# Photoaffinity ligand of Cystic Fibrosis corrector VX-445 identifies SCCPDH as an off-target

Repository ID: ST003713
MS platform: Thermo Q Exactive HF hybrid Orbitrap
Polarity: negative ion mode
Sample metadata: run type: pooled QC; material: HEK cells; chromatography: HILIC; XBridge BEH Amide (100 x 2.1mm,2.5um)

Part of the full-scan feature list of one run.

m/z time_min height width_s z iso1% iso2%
91.030 20.21 3.2e4 2 - - -
90.010 20.24 5.7e4 3 - - -
134.046 20.24 5.5e4 3 - - -
89.024 20.29 1.4e5 3 - - -
91.030 20.29 3.2e4 2 - - -
132.867 20.31 1.7e5 3 - - -
104.025 20.31 4.5e4 15 - - -
107.025 20.32 5.5e4 5 - - -
89.024 20.33 1.4e5 2 - - -
107.025 20.36 5.6e4 4 - - -
91.030 20.36 3.1e4 1 - - -
91.030 20.38 3.1e4 4 - - -
90.010 20.39 5.6e4 8 - - -
89.024 20.39 1.4e5 4 - - -
89.024 20.40 1.4e5 1 - - -
109.040 20.41 4.2e4 11 - - -
132.867 20.41 1.7e5 6 - - -
134.046 20.41 5.3e4 2 - - -
89.024 20.44 1.4e5 3 - - -
134.047 20.48 5.2e4 4 - - -
89.024 20.50 1.4e5 3 - - -
132.867 20.50 1.8e5 3 - - -
91.030 20.51 3.0e4 2 - - -
90.010 20.52 5.5e4 8 - - -
134.046 20.52 5.4e4 8 - - -
89.024 20.54 1.4e5 2 - - -
91.030 20.54 3.3e4 1 - - -
91.030 20.56 3.1e4 2 - - -
107.025 20.56 5.7e4 9 - - -
96.970 20.57 2.0e5 2 - - -
132.867 20.57 1.7e5 3 - - -
96.970 20.59 2.0e5 2 - - -
132.867 20.60 1.6e5 1 - - -
89.024 20.60 1.3e5 2 - - -
89.024 20.61 1.4e5 1 - - -
96.970 20.62 2.0e5 5 - - -
91.030 20.62 3.1e4 3 - - -
132.867 20.64 1.7e5 4 - - -
89.024 20.67 1.4e5 4 - - -
104.025 20.67 4.5e4 46 - - -
134.046 20.69 5.8e4 4 - - -
91.030 20.69 3.5e4 4 - - -
132.867 20.70 1.7e5 1 - - -
89.024 20.70 1.4e5 2 - - -
96.970 20.70 1.9e5 2 - - -
89.024 20.72 1.4e5 3 - - -
132.867 20.73 1.7e5 2 - - -
91.030 20.73 3.2e4 4 - - -
96.970 20.74 1.9e5 1 - - -
132.867 20.75 1.7e5 10 - - -
89.024 20.77 1.4e5 1 - - -
106.041 20.77 1.0e5 1 - - -
109.040 20.77 4.8e4 20 - - -
91.030 20.77 3.2e4 3 - - -
134.046 20.78 5.4e4 12 - - -
90.010 20.78 5.6e4 4 - - -
89.024 20.79 1.4e5 2 - - -
89.024 20.83 1.4e5 2 - - -
90.010 20.83 5.1e4 3 - - -
91.030 20.83 3.4e4 3 - - -
164.956 20.84 4.1e4 867 - - -
107.025 20.86 5.6e4 16 - - -
96.970 20.87 2.0e5 3 - - -
89.024 20.87 1.4e5 4 - - -
78.959 20.87 7.2e4 15 - - -
90.010 20.89 5.4e4 7 - - -
134.047 20.89 5.2e4 1 - - -
107.025 20.91 5.5e4 1 - - -
91.030 20.92 3.5e4 7 - - -
132.867 20.92 1.6e5 1 - - -
109.040 20.92 4.6e4 62 - - -
132.867 20.95 1.7e5 3 - - -
89.024 20.95 1.5e5 4 - - -
107.024 20.95 5.6e4 6 - - -
95.025 20.95 3.6e4 9 - - -
91.030 20.98 3.3e4 5 - - -
96.969 21.00 2.0e5 8 - - -
132.867 21.02 1.7e5 4 - - -
90.010 21.02 5.4e4 2 - - -
132.867 21.06 1.6e5 1 - - -
89.024 21.06 1.4e5 2 - - -
132.867 21.08 1.6e5 1 - - -
89.024 21.08 1.4e5 2 - - -
78.959 21.08 7.0e4 12 - - -
91.030 21.08 3.4e4 4 - - -
90.010 21.09 5.0e4 4 - - -
107.025 21.09 5.4e4 5 - - -
96.970 21.09 2.0e5 12 - - -
106.041 21.10 7.7e4 5 - - -
132.867 21.11 1.7e5 2 - - -
134.046 21.11 5.6e4 22 - - -
107.024 21.11 5.2e4 1 - - -
90.010 21.11 5.1e4 2 - - -
89.024 21.12 1.4e5 1 - - -
84.009 21.13 2.9e4 306 - - -
132.867 21.13 1.7e5 5 - - -
89.024 21.13 1.4e5 1 - - -
95.025 21.15 3.7e4 263 - - -
91.030 21.15 3.2e4 2 - - -
89.024 21.16 1.4e5 2 - - -
89.024 21.18 1.4e5 2 - - -
132.867 21.21 1.7e5 2 - - -
89.024 21.21 1.4e5 4 - - -
91.030 21.21 3.2e4 3 - - -
91.030 21.23 3.4e4 5 - - -
132.867 21.25 1.7e5 3 - - -
96.970 21.27 1.9e5 5 - - -
132.867 21.27 1.6e5 1 - - -
106.041 21.29 8.6e4 8 - - -
90.010 21.29 5.8e4 15 - - -
132.867 21.30 1.7e5 2 - - -
134.046 21.30 6.0e4 22 - - -
107.025 21.30 5.8e4 12 - - -
132.867 21.32 1.7e5 1 - - -
96.970 21.38 1.8e5 1 - - -
89.024 21.38 1.4e5 1 - - -
96.970 21.41 1.8e5 3 - - -
91.030 21.42 3.1e4 9 - - -
96.969 21.44 2.0e5 1 - - -
107.025 21.45 5.5e4 24 - - -
89.024 21.45 1.5e5 3 - - -
90.010 21.46 5.0e4 2 - - -
96.970 21.47 1.8e5 4 - - -
96.970 21.49 1.8e5 1 - - -
90.010 21.50 5.2e4 9 - - -
121.040 21.51 3.5e4 235 - - -
96.969 21.52 1.8e5 1 - - -
91.030 21.52 2.9e4 3 - - -
132.867 21.53 1.7e5 3 - - -
104.025 21.58 4.2e4 14 - - -
89.024 21.58 1.4e5 4 - - -
89.024 21.61 1.3e5 1 - - -
91.030 21.61 3.1e4 5 - - -
96.970 21.62 1.8e5 11 - - -
91.030 21.65 3.2e4 3 - - -
132.867 21.65 1.7e5 9 - - -
89.024 21.66 1.4e5 1 - - -
90.010 21.66 5.3e4 51 - - -
104.025 21.66 4.3e4 234 - - -
89.024 21.68 1.4e5 2 - - -
132.867 21.71 1.5e5 1 - - -
132.867 21.72 1.7e5 9 - - -
89.024 21.72 1.4e5 6 - - -
91.030 21.74 3.3e4 9 - - -
107.025 21.76 4.6e4 1 - - -
96.970 21.80 1.8e5 2 - - -
107.025 21.81 5.0e4 3 - - -
89.024 21.83 1.4e5 3 - - -
107.025 21.83 5.0e4 2 - - -
96.970 21.85 1.8e5 1 - - -
89.024 21.86 1.3e5 2 - - -
132.867 21.87 1.6e5 2 - - -
91.030 21.87 2.9e4 2 - - -
96.969 21.88 1.8e5 4 - - -
91.030 21.90 3.0e4 2 - - -
132.867 21.91 1.7e5 4 - - -
146.938 21.93 4.8e4 289 - - -
134.046 21.93 5.7e4 35 - - -
96.969 21.95 1.8e5 4 - - -
89.024 21.95 1.4e5 5 - - -
91.030 21.95 3.2e4 6 - - -
132.867 21.98 1.7e5 1 - - -
89.024 21.98 1.2e5 1 - - -
89.024 21.99 1.4e5 2 - - -
91.030 22.02 2.9e4 2 - - -
96.970 22.02 1.8e5 3 - - -
78.959 22.02 6.7e4 53 - - -
89.024 22.03 1.3e5 2 - - -
91.030 22.07 2.9e4 2 - - -
96.970 22.08 1.7e5 1 - - -
89.024 22.08 1.4e5 1 - - -
96.970 22.10 1.8e5 3 - - -
132.867 22.10 1.6e5 5 - - -
89.024 22.10 1.3e5 4 - - -
109.040 22.13 4.4e4 264 - - -
91.030 22.13 3.0e4 15 - - -
96.970 22.15 1.7e5 2 - - -
96.969 22.18 1.7e5 1 - - -
89.024 22.18 1.3e5 1 - - -
89.024 22.20 1.3e5 1 - - -
89.024 22.21 1.3e5 3 - - -
96.970 22.22 1.8e5 4 - - -
96.970 22.24 1.7e5 4 - - -
89.024 22.25 1.3e5 2 - - -
89.024 22.30 1.3e5 3 - - -
96.970 22.33 1.7e5 4 - - -
132.867 22.33 1.7e5 12 - - -
89.024 22.33 1.3e5 2 - - -
96.970 22.35 1.8e5 2 - - -
89.024 22.37 1.3e5 1 - - -
89.024 22.40 1.4e5 4 - - -
96.970 22.41 1.7e5 2 - - -
107.025 22.43 4.8e4 4 - - -
96.970 22.45 1.7e5 3 - - -
89.024 22.48 1.4e5 4 - - -
132.867 22.49 1.7e5 13 - - -
96.969 22.51 1.8e5 2 - - -
107.025 22.53 5.2e4 204 - - -
96.970 22.53 1.7e5 2 - - -
91.030 22.53 2.9e4 12 - - -
96.969 22.55 1.6e5 1 - - -
106.041 22.59 9.1e4 1 - - -
96.970 22.62 1.7e5 5 - - -
132.867 22.77 1.8e5 13 - - -
91.030 22.78 2.8e4 7 - - -
89.024 22.79 1.4e5 19 - - -
78.959 22.83 6.0e4 185 - - -
96.970 22.86 1.6e5 5 - - -
91.030 22.93 3.0e4 230 - - -
89.024 22.96 1.4e5 6 - - -
90.010 22.96 4.9e4 210 - - -
134.046 22.98 5.5e4 52 - - -
89.024 23.02 1.3e5 4 - - -
106.040 23.04 1.2e5 2 - - -
96.970 23.06 1.6e5 5 - - -
89.024 23.09 1.3e5 1 - - -
134.046 23.10 5.2e4 5 - - -
89.024 23.12 1.3e5 1 - - -
89.024 23.13 1.2e5 1 - - -
106.041 23.14 9.5e4 1 - - -
96.970 23.15 1.6e5 2 - - -
96.970 23.17 1.6e5 2 - - -
96.970 23.20 1.5e5 2 - - -
96.970 23.22 1.5e5 1 - - -
132.867 23.23 1.6e5 26 - - -
89.024 23.27 1.3e5 8 - - -
96.970 23.27 1.5e5 4 - - -
96.970 23.31 1.5e5 2 - - -
96.970 23.46 1.5e5 6 - - -
89.024 23.51 1.3e5 3 - - -
132.867 23.53 1.5e5 3 - - -
89.024 23.54 1.4e5 10 - - -
106.041 23.54 9.3e4 1 1 5 -
96.970 23.56 1.5e5 5 - - -
132.867 23.60 1.7e5 3 - - -
96.970 23.63 1.5e5 8 - - -
96.970 23.71 1.4e5 2 - - -
106.041 23.73 1.2e5 3 - - -
132.867 23.73 1.6e5 13 - - -
96.970 23.79 1.4e5 14 - - -
106.041 23.82 1.0e5 1 - - -
89.024 23.87 1.3e5 4 - - -
132.867 23.88 1.6e5 4 - - -
132.867 23.91 1.5e5 5 - - -
96.970 23.96 1.3e5 1 - - -
96.970 23.98 1.4e5 2 - - -
106.040 23.99 9.2e4 1 - - -
132.867 23.99 1.5e5 1 - - -
132.867 24.02 1.5e5 2 - - -
96.969 24.03 1.3e5 2 - - -
132.867 24.05 1.6e5 12 - - -
96.969 24.05 1.3e5 1 - - -
96.969 24.07 1.3e5 1 - - -
89.024 24.08 1.3e5 19 - - -
96.970 24.09 1.3e5 3 - - -
96.970 24.15 1.3e5 2 - - -
106.041 24.19 1.1e5 3 - - -
96.970 24.21 1.3e5 1 - - -
132.867 24.23 1.5e5 1 - - -
96.970 24.23 1.3e5 1 - - -
89.024 24.23 1.3e5 2 - - -
132.867 24.24 1.6e5 11 - - -
89.024 24.27 1.3e5 2 1 4 -
96.970 24.29 1.3e5 5 - - -
89.024 24.30 1.2e5 4 - - -
106.041 24.36 1.2e5 1 - - -
96.970 24.36 1.2e5 3 - - -
89.024 24.38 1.2e5 3 - - -
96.970 24.44 1.3e5 6 - - -
96.969 24.50 1.2e5 1 - - -
106.041 24.50 1.0e5 2 - - -
96.970 24.52 1.2e5 1 - - -
132.867 24.52 1.5e5 12 - - -
96.970 24.53 1.2e5 2 - - -
106.041 24.62 9.2e4 1 - - -
89.024 24.63 1.4e5 20 - - -
96.969 24.64 1.3e5 5 - - -
96.970 24.66 1.2e5 2 - - -
132.867 24.78 1.6e5 10 - - -
106.041 24.80 1.2e5 3 - - -
89.024 24.83 1.3e5 7 1 4 -
89.024 24.86 1.3e5 2 - - -
96.970 24.87 1.2e5 5 - - -
96.970 24.92 1.1e5 4 - - -
132.867 24.98 1.6e5 17 - - -
89.024 24.98 1.3e5 7 - - -
96.970 25.02 1.2e5 52 - - -
83.025 25.04 5.4e4 1 - - -
89.024 25.04 1.3e5 9 - - -
132.867 25.17 1.5e5 8 - - -
89.024 25.17 1.2e5 1 - - -
89.024 25.19 1.2e5 17 - - -
106.041 25.21 9.0e4 2 - - -
106.040 25.25 9.4e4 2 - - -
106.041 25.32 2.0e5 0 - - -
106.041 25.43 9.5e4 2 - - -
132.867 25.43 1.5e5 20 - - -
106.041 25.46 1.5e5 1 - - -
89.024 25.48 1.3e5 3 - - -
106.040 25.49 1.7e5 1 - - -
106.040 25.55 1.4e5 1 - - -
132.867 25.58 1.4e5 7 - - -
89.024 25.67 1.3e5 19 - - -
106.041 25.71 1.4e5 1 - - -
106.041 25.90 1.6e5 1 - - -
89.024 25.94 1.3e5 11 - - -
106.041 25.98 1.6e5 1 - - -
106.041 26.07 1.3e5 1 - - -
89.024 26.22 1.2e5 15 - - -
106.041 26.24 1.5e5 1 - - -
106.041 26.27 1.5e5 1 - - -
106.040 26.31 1.3e5 1 - - -
106.040 26.35 1.6e5 1 - - -
106.041 26.41 1.3e5 2 - - -
106.041 26.50 1.4e5 1 - - -
106.041 26.59 1.3e5 1 - - -
106.041 26.67 1.3e5 1 - - -
106.041 26.83 1.5e5 2 1 7 -
106.040 27.02 1.7e5 1 - - -
106.041 27.09 1.3e5 1 - - -
106.041 27.20 1.2e5 1 - - -
106.041 27.23 1.4e5 1 - - -
106.041 27.34 1.3e5 1 - - -
106.041 27.36 1.3e5 1 - - -
106.040 27.42 1.2e5 2 - - -
106.041 27.45 1.4e5 1 - - -
106.041 27.47 1.1e5 1 - - -
106.041 27.56 1.4e5 1 - - -
106.041 27.62 1.3e5 1 - - -
106.041 27.69 1.8e5 1 - - -
106.041 27.71 2.0e5 1 - - -
106.041 27.73 1.8e5 1 - - -
106.041 27.77 9.9e4 1 - - -
106.041 27.80 1.9e5 1 - - -
106.040 27.81 1.7e5 1 - - -
106.041 27.84 1.7e5 1 - - -
106.041 27.89 1.9e5 1 1 6 -
106.041 27.96 1.8e5 1 - - -
106.040 28.02 2.1e5 1 1 6 -
106.041 28.13 1.3e5 1 - - -
106.040 28.16 1.6e5 1 - - -
106.041 28.20 2.0e5 1 - - -
106.040 28.22 1.1e5 1 - - -
106.040 28.35 1.1e5 1 - - -
106.041 28.40 2.0e5 1 - - -
106.040 28.49 2.1e5 1 - - -
106.040 28.52 1.1e5 1 - - -
106.041 28.56 1.6e5 1 - - -
106.041 28.69 1.2e5 1 - - -
83.025 28.79 3.4e4 1 - - -
106.041 28.89 1.6e5 1 - - -
106.041 28.92 1.6e5 1 - - -
106.041 28.99 1.3e5 2 - - -
106.041 29.05 1.4e5 2 - - -
106.040 29.10 1.4e5 1 - - -
106.040 29.12 2.1e5 1 - - -
106.040 29.26 1.7e5 1 - - -
106.041 29.40 1.9e5 1 - - -
106.040 29.42 1.9e5 1 - - -
106.040 29.44 1.4e5 1 - - -
106.041 29.49 1.1e5 2 - - -
106.040 29.52 1.3e5 1 - - -
106.041 29.56 1.5e5 1 - - -
106.041 29.60 1.5e5 2 - - -
106.041 29.64 1.5e5 1 - - -
106.041 29.70 1.7e5 1 - - -
106.040 29.79 1.3e5 1 - - -
106.041 29.84 9.5e4 1 - - -
106.040 29.94 1.9e5 1 - - -
